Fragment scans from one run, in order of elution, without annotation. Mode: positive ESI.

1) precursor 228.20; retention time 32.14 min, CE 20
High (>50%) at m/z 81.07, 95.09, 109.11.

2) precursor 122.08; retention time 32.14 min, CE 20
High (>50%) at m/z 122.10.

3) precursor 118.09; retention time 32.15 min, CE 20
High (>50%) at m/z 72.08.

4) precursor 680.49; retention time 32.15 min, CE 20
High (>50%) at m/z 663.46, 664.47.
Mid (15-50%) at m/z 607.40.
Low (<15%) at m/z 665.47.

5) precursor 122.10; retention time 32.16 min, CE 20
High (>50%) at m/z 122.10.

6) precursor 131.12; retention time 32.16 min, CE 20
High (>50%) at m/z 86.10.
Mid (15-50%) at m/z 89.07.

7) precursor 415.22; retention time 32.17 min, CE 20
High (>50%) at m/z 119.09.

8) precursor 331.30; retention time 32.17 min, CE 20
High (>50%) at m/z 91.06.

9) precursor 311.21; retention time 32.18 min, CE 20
High (>50%) at m/z 91.06.
Mid (15-50%) at m/z 149.03, 311.21.

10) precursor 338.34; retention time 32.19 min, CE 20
High (>50%) at m/z 90.06, 338.35.

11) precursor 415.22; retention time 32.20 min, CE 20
High (>50%) at m/z 119.09.

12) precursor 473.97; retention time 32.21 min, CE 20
High (>50%) at m/z 464.97, 473.96.

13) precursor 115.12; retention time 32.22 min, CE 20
High (>50%) at m/z 70.07, 72.08.

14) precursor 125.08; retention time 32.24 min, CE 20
High (>50%) at m/z 84.05, 125.08.

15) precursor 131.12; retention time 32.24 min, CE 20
High (>50%) at m/z 86.10.

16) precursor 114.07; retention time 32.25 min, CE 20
High (>50%) at m/z 70.07, 114.07.

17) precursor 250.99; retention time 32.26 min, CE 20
High (>50%) at m/z 196.97, 223.98, 241.99.
Mid (15-50%) at m/z 250.99.

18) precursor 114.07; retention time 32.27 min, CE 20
High (>50%) at m/z 70.07, 114.07.

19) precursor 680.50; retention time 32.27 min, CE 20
High (>50%) at m/z 663.46, 664.46.
Mid (15-50%) at m/z 607.40.
Low (<15%) at m/z 608.40, 665.47.

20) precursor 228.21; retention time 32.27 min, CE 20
High (>50%) at m/z 83.09, 95.09.
Mid (15-50%) at m/z 109.11, 175.16.

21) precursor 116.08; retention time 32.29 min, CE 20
High (>50%) at m/z 72.08.
Mid (15-50%) at m/z 70.07.

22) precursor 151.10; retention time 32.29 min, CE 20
High (>50%) at m/z 150.10.

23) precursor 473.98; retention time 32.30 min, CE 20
High (>50%) at m/z 464.96, 473.97.

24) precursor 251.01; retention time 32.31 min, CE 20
High (>50%) at m/z 223.98, 241.99.
Mid (15-50%) at m/z 196.97, 251.00.

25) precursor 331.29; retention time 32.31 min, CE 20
High (>50%) at m/z 91.06, 149.03.

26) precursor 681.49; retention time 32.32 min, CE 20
High (>50%) at m/z 663.46.
Mid (15-50%) at m/z 607.40, 664.47.
Low (<15%) at m/z 608.40, 665.48.

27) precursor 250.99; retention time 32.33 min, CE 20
High (>50%) at m/z 196.97, 223.98, 241.99, 250.99.

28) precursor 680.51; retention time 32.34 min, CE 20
High (>50%) at m/z 663.46, 664.47.
Mid (15-50%) at m/z 607.40.
Low (<15%) at m/z 608.41, 665.47.

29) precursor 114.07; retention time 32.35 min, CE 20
High (>50%) at m/z 70.07, 114.07.

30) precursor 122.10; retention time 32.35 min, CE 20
High (>50%) at m/z 122.10.

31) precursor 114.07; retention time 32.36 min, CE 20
High (>50%) at m/z 70.07, 114.07.

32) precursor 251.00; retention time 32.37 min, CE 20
High (>50%) at m/z 223.98, 241.99, 250.99.
Mid (15-50%) at m/z 196.97.

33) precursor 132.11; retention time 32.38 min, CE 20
High (>50%) at m/z 86.10.

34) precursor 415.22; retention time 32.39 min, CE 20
High (>50%) at m/z 119.09.
Mid (15-50%) at m/z 135.08.

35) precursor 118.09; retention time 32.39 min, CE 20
High (>50%) at m/z 72.08.
Mid (15-50%) at m/z 70.07.

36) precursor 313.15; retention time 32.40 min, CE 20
High (>50%) at m/z 91.06.
Mid (15-50%) at m/z 149.03, 311.21.

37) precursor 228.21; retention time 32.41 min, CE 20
High (>50%) at m/z 67.06, 81.07, 95.09, 109.11.

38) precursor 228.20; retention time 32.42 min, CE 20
High (>50%) at m/z 95.09.
Mid (15-50%) at m/z 67.06, 81.07, 83.09, 109.11.

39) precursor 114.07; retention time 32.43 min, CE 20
High (>50%) at m/z 70.07, 114.07.

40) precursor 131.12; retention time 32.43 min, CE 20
High (>50%) at m/z 86.10.

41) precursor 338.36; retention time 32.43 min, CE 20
High (>50%) at m/z 90.06, 338.35.

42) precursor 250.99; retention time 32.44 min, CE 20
High (>50%) at m/z 223.98, 241.99.
Mid (15-50%) at m/z 196.97, 250.99.

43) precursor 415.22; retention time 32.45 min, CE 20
High (>50%) at m/z 119.09.

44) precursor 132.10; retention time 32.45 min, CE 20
High (>50%) at m/z 86.10.

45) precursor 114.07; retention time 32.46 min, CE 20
High (>50%) at m/z 70.07, 114.07.

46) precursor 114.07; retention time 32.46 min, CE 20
High (>50%) at m/z 70.07, 114.07.

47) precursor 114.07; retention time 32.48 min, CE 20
High (>50%) at m/z 70.07, 114.07.

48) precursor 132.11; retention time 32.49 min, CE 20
High (>50%) at m/z 86.10.

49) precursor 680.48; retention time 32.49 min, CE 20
High (>50%) at m/z 663.46.
Mid (15-50%) at m/z 607.40, 664.47.
Low (<15%) at m/z 608.41, 665.48.

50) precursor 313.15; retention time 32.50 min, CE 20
High (>50%) at m/z 91.06, 311.21.
Mid (15-50%) at m/z 149.03.

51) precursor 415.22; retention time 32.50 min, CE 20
High (>50%) at m/z 119.09.

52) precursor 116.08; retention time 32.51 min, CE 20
High (>50%) at m/z 72.08.
Mid (15-50%) at m/z 70.07.

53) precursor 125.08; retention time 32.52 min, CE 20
High (>50%) at m/z 84.05, 125.08.

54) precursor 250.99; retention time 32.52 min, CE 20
High (>50%) at m/z 196.97, 223.98, 241.99.
Mid (15-50%) at m/z 250.99.

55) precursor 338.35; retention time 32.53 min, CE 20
High (>50%) at m/z 90.06, 338.35.

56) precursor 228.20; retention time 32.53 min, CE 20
High (>50%) at m/z 67.06, 81.07, 95.09, 109.11.

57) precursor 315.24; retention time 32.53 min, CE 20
High (>50%) at m/z 91.06.
Mid (15-50%) at m/z 315.24.

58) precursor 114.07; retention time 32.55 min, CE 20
High (>50%) at m/z 70.07, 114.07.

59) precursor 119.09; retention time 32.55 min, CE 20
High (>50%) at m/z 72.08.

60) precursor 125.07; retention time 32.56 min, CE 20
High (>50%) at m/z 125.08.

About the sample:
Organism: Homo sapiens
Acquired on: Bruker Impact II QqTOF
Run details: material: serum; clinical group: compensated NAFLD-related cirrhosis; method: HILIC; SeQuant ZIC-pHILIC Column; Bruker Impact II QqTOF; chromatography: HILIC; SeQuant ZIC-pHILIC Column
Study: Cirrhosis-related metabolomics study
